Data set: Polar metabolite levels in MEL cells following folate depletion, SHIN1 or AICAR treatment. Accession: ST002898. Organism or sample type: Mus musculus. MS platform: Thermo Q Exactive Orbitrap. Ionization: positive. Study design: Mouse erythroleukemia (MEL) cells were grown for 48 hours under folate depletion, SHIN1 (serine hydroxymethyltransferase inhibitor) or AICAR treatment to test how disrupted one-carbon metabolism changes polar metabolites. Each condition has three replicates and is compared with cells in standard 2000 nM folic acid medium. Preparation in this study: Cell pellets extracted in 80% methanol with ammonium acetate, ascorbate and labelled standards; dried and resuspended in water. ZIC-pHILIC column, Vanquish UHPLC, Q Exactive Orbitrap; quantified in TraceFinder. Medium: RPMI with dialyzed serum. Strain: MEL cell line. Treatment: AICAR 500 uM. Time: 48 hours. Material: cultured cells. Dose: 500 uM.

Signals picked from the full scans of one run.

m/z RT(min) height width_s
161.092 3.19 3.7e5 24
187.108 3.19 3.6e5 14
509.093 3.19 3.4e5 10
785.588 3.19 3.1e5 9
787.667 3.19 3.0e5 6
272.040 3.19 2.9e5 19
350.108 3.19 2.7e5 13
810.599 3.19 2.6e5 7
206.066 3.19 2.5e5 6
510.090 3.20 5.3e5 9
494.130 3.22 2.0e6 8
405.119 3.22 1.7e6 9
217.087 3.22 1.1e6 13
204.087 3.22 1.1e6 26
193.084 3.22 1.1e6 14
114.055 3.22 1.1e6 13
144.066 3.22 6.1e5 37
413.134 3.22 5.9e5 8
374.038 3.22 5.8e5 8
517.109 3.22 5.6e5 8
72.045 3.22 4.9e5 10
297.063 3.22 4.8e5 11
405.132 3.22 4.2e5 6
318.042 3.22 3.9e5 13
379.152 3.22 3.6e5 9
184.061 3.22 3.3e5 11
487.140 3.22 3.3e5 9
124.040 3.22 3.1e5 11
253.129 3.22 2.8e5 4
493.133 3.22 2.7e5 7
318.135 3.22 4.9e5 9
99.079 3.24 5.6e5 6
85.040 3.24 3.4e5 6
340.132 3.27 4.4e5 9
391.104 3.29 2.0e6 7
355.064 3.29 1.9e6 11
295.064 3.29 1.9e6 11
541.206 3.29 1.1e6 5
198.076 3.29 8.9e5 16
279.135 3.29 7.9e5 9
